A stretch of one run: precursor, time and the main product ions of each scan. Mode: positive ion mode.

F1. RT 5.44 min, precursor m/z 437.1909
80.981 (int. 93) 90.976 (int. 85) 168.930 (int. 83) 202.987 (int. 97) 256.058 (int. 110)
279.883 (int. 83) 285.040 (int. 88) 303.121 (int. 93) 304.118 (int. 83) 308.974 (int. 93)
314.964 (int. 100) 386.839 (int. 90) 396.015 (int. 112) 437.190 (int. 1000)

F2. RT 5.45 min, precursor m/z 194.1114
91.052 (int. 65) 94.068 (int. 46) 95.050 (int. 74) 98.990 (int. 72) 105.043 (int. 101)
105.069 (int. 76) 107.051 (int. 233) 108.054 (int. 54) 124.115 (int. 58) 135.046 (int. 1000)
135.069 (int. 51) 136.098 (int. 58) 139.037 (int. 61) 180.965 (int. 68)

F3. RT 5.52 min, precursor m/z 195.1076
107.049 (int. 607) 117.017 (int. 68) 118.920 (int. 76) 121.028 (int. 70) 134.060 (int. 66)
135.045 (int. 1000) 136.929 (int. 66) 138.110 (int. 78) 139.038 (int. 74) 150.888 (int. 78)
153.068 (int. 105) 160.912 (int. 80) 166.016 (int. 96) 169.133 (int. 72)

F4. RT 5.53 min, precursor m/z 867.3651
86.096 (int. 100) 129.102 (int. 102) 197.131 (int. 95) 300.156 (int. 88) 388.136 (int. 102)
437.198 (int. 131) 453.167 (int. 1000) 454.169 (int. 391) 455.159 (int. 115) 456.169 (int. 110)
507.271 (int. 92) 559.343 (int. 92) 778.713 (int. 99) 804.996 (int. 106)

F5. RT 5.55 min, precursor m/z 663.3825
168.945 (int. 77) 201.127 (int. 79) 230.904 (int. 89) 242.913 (int. 79) 266.931 (int. 87)
320.875 (int. 79) 334.913 (int. 103) 394.903 (int. 91) 437.196 (int. 1000) 438.200 (int. 389)
469.805 (int. 79) 479.150 (int. 81) 529.022 (int. 89) 574.264 (int. 109)

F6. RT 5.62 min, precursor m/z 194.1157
77.039 (int. 69) 81.985 (int. 72) 107.048 (int. 605) 133.064 (int. 51) 135.044 (int. 1000)
136.052 (int. 102) 137.109 (int. 60) 138.981 (int. 49) 148.046 (int. 39) 171.018 (int. 53)
181.052 (int. 86) 194.114 (int. 185)

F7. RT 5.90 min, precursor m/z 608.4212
175.146 (int. 32) 195.137 (int. 30) 221.155 (int. 32) 339.265 (int. 47) 357.280 (int. 1000)
358.283 (int. 226) 403.267 (int. 51) 412.275 (int. 52) 412.780 (int. 66) 431.248 (int. 132)
432.247 (int. 40) 449.257 (int. 235) 450.259 (int. 53) 467.268 (int. 104)

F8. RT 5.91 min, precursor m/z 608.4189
161.131 (int. 23) 175.148 (int. 28) 357.280 (int. 1000) 358.281 (int. 304) 394.266 (int. 26)
403.270 (int. 31) 412.270 (int. 38) 421.278 (int. 27) 431.249 (int. 161) 432.249 (int. 27)
449.257 (int. 235) 450.261 (int. 53) 467.270 (int. 119) 608.419 (int. 23)

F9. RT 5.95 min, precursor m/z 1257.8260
473.241 (int. 1000) 474.245 (int. 311) 475.239 (int. 325) 476.245 (int. 72) 829.558 (int. 34)
865.526 (int. 65) 866.538 (int. 58) 867.530 (int. 38)

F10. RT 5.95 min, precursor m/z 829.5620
184.074 (int. 76) 357.282 (int. 35) 415.284 (int. 64) 416.285 (int. 28) 437.194 (int. 326)
437.264 (int. 1000) 438.199 (int. 63) 438.267 (int. 310) 439.199 (int. 40) 439.268 (int. 74)
455.274 (int. 33) 757.507 (int. 24) 825.553 (int. 26) 829.555 (int. 88)

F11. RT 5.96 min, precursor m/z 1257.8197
473.240 (int. 1000) 474.243 (int. 293) 475.240 (int. 329) 476.239 (int. 46) 865.529 (int. 82)
866.531 (int. 33) 867.547 (int. 44)

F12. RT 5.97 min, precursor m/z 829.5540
184.073 (int. 81) 415.285 (int. 48) 437.194 (int. 142) 437.264 (int. 1000) 438.192 (int. 51)
438.268 (int. 280) 439.267 (int. 35) 450.256 (int. 21) 455.275 (int. 23) 825.544 (int. 26)

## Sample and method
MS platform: maXis
This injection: strain: Porphyromonas sp. W7784; method: polar C18 reverse phase, positive ESI, maXis Q-ToF; time: 72 h anaerobic incubation; medium: fecal culture medium with bile salts; run type: medium control; extract: methanol
Project: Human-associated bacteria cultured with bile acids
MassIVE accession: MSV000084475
